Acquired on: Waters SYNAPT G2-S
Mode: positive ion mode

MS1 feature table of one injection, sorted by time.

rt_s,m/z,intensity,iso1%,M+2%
165,162.091,5.6e3,-,-
165,305.089,1.8e3,-,-
165,148.079,1.4e3,-,-
165,161.108,1.2e3,-,-
165,198.113,8.8e2,-,-
165,152.107,7.0e2,-,-
165,180.102,5.5e2,-,-
165,325.200,5.5e2,-,-
165,293.139,4.2e2,-,-
166,346.223,6.7e3,18,-
166,246.044,6.4e3,-,-
166,186.091,1.7e3,-,-
166,190.087,1.7e3,-,-
166,397.219,1.2e3,-,-
166,193.086,1.2e3,-,-
166,330.227,1.2e3,-,-
166,387.163,1.0e3,-,-
166,118.065,9.4e2,-,-
166,207.100,8.6e2,-,-
166,202.053,8.5e2,-,-
166,262.016,7.3e2,-,-
166,103.055,6.1e2,-,-
166,309.131,4.6e2,-,-
166,277.143,4.3e2,-,-
166,331.175,4.3e2,-,-
166,451.126,4.1e2,-,-
166,176.071,3.9e2,-,-
166,311.141,3.7e2,-,-
168,501.173,5.5e3,24,-
168,385.147,2.0e3,-,-
168,147.081,1.5e3,-,-
168,159.080,1.4e3,-,-
168,169.123,1.2e3,-,-
168,485.104,7.1e2,-,-
168,371.171,4.9e2,-,-
169,107.049,2.6e3,-,-
169,285.148,2.3e3,-,-
169,174.058,2.1e3,-,-
169,287.091,1.6e3,-,-
169,517.144,1.2e3,-,-
169,120.996,9.5e2,-,-
169,173.096,8.1e2,-,-
169,153.054,7.7e2,-,-
169,303.159,6.7e2,-,-
169,236.166,6.1e2,-,-
169,100.076,4.5e2,-,-
169,265.144,3.6e2,-,-
170,119.086,1.8e3,-,-
170,409.182,1.7e3,-,-
170,133.102,1.7e3,-,-
170,189.128,1.3e3,-,-
170,285.076,1.1e3,-,-
170,423.162,7.8e2,-,-
170,199.021,4.2e2,-,-
170,233.118,4.0e2,-,-
170,293.135,3.8e2,-,-
171,191.107,1.8e3,-,-
171,371.167,1.7e3,-,-
171,457.204,1.7e3,-,-
171,279.094,1.5e3,-,-
171,327.227,1.4e3,-,-
171,255.159,8.4e2,-,-
171,239.127,8.2e2,-,-
171,210.110,6.2e2,-,-
171,171.149,5.8e2,-,-
171,246.113,5.6e2,-,-
171,330.139,4.0e2,-,-
171,361.148,3.5e2,-,-
172,213.185,4.7e3,13,-
172,525.131,1.2e3,-,-
172,214.086,1.2e3,-,-
172,193.122,1.2e3,-,-
172,151.112,1.1e3,-,-
172,279.170,1.1e3,-,-
172,290.137,1.0e3,-,-
172,175.113,9.1e2,-,-
172,149.133,8.3e2,-,-
172,291.138,5.2e2,-,-
172,353.196,5.1e2,-,-
172,646.220,5.0e2,-,-
172,194.081,3.5e2,-,-
173,349.137,4.3e3,-,-
173,235.108,3.8e3,-,-
173,491.118,3.5e3,-,-
173,275.091,2.7e3,-,-
173,277.119,2.4e3,-,-
173,268.154,2.3e3,-,-
173,427.164,2.0e3,-,-
173,134.097,1.9e3,-,-
173,149.060,1.9e3,-,-
173,250.144,1.8e3,-,-
173,331.127,1.7e3,-,-
173,315.085,1.3e3,-,-
173,371.206,1.2e3,23,-
173,192.102,1.1e3,-,-
173,473.105,1.1e3,-,-
173,146.097,9.3e2,-,-
173,225.044,8.7e2,-,-
173,121.065,7.4e2,-,-
173,249.149,7.1e2,-,-
173,197.117,7.1e2,-,-
173,295.188,5.6e2,-,-
173,236.170,5.1e2,-,-
173,365.112,5.1e2,-,-
173,279.159,3.9e2,-,-
173,236.092,3.6e2,-,-
174,427.169,5.3e3,18,13
174,135.117,1.6e3,-,-
174,237.149,1.2e3,-,-
174,240.159,1.1e3,-,-
174,157.123,5.8e2,-,-
174,257.082,5.6e2,-,-
174,259.097,4.0e2,-,-
175,121.102,5.3e3,10,-
175,271.060,5.2e3,17,-
175,195.175,4.4e3,11,-
175,387.162,2.7e3,18,-
175,389.217,2.5e3,21,-
175,107.086,2.4e3,-,-
175,245.139,1.4e3,-,-
175,235.167,1.4e3,-,-
175,203.128,1.3e3,-,-
175,473.171,1.2e3,-,-
175,442.128,9.6e2,-,-
175,223.094,9.0e2,-,-
175,109.102,7.8e2,-,-
175,443.134,7.8e2,-,-
175,433.182,6.4e2,-,-
175,403.133,6.0e2,-,-
175,815.375,5.4e2,74,-
175,267.160,4.4e2,-,-
175,526.132,3.9e2,-,-
175,125.987,3.6e2,-,-
176,170.060,4.7e3,-,-
176,185.117,8.9e2,-,-
176,473.165,7.2e2,-,-
176,449.106,6.1e2,-,-
176,644.182,5.4e2,-,-
176,150.092,4.7e2,-,-
176,318.145,4.5e2,-,-
177,226.144,3.8e3,12,-
177,346.222,3.7e3,-,-
177,311.160,2.3e3,-,-
177,293.149,8.9e2,-,-
177,144.992,6.8e2,-,-
177,451.123,4.6e2,-,-
178,282.098,1.6e3,-,-
178,196.954,6.1e2,-,-
178,345.152,5.5e2,-,-
178,330.101,5.4e2,-,-
178,136.922,4.1e2,-,-
178,333.088,3.8e2,-,-
180,130.050,4.0e3,-,-
180,308.153,2.6e3,-,-
180,140.108,1.9e3,-,-
180,151.076,1.5e3,-,-
180,109.065,1.2e3,-,-
180,248.130,1.0e3,-,-
180,111.081,9.6e2,-,-
180,208.095,9.6e2,-,-
180,232.096,7.1e2,-,-
180,239.127,6.8e2,-,-
180,161.099,6.5e2,-,-
180,166.086,5.8e2,-,-
180,195.138,5.3e2,-,-
180,203.108,4.7e2,-,-
180,223.132,3.6e2,-,-
181,130.066,5.5e3,-,-
181,172.076,4.0e3,16,-
181,266.139,3.4e3,17,-
181,149.096,1.3e3,-,-
181,241.143,1.0e3,-,-
181,191.143,8.5e2,-,-
181,181.123,7.6e2,-,-
181,269.173,6.0e2,-,-
181,330.229,5.3e2,-,-
181,316.120,4.9e2,-,-
181,374.254,4.5e2,-,-
181,346.132,4.3e2,-,-
181,225.111,4.2e2,-,-
181,250.142,3.9e2,-,-
182,125.097,2.6e3,-,-
182,264.121,2.4e3,-,-
182,167.107,1.9e3,-,-
182,612.229,1.5e3,-,-
182,139.112,1.5e3,-,-
182,377.075,5.6e2,-,-
182,405.064,5.2e2,-,-
183,447.091,2.1e3,20,-
183,209.154,7.7e2,-,-
183,369.151,5.8e2,-,-
183,385.186,3.5e2,-,-
184,419.133,7.0e3,24,-
184,237.149,4.9e3,19,-
184,251.162,4.6e3,16,-
184,107.050,4.0e3,-,-
184,133.065,3.4e3,-,-
184,309.111,2.8e3,-,-
184,479.166,2.8e3,-,-
184,219.138,2.6e3,16,-
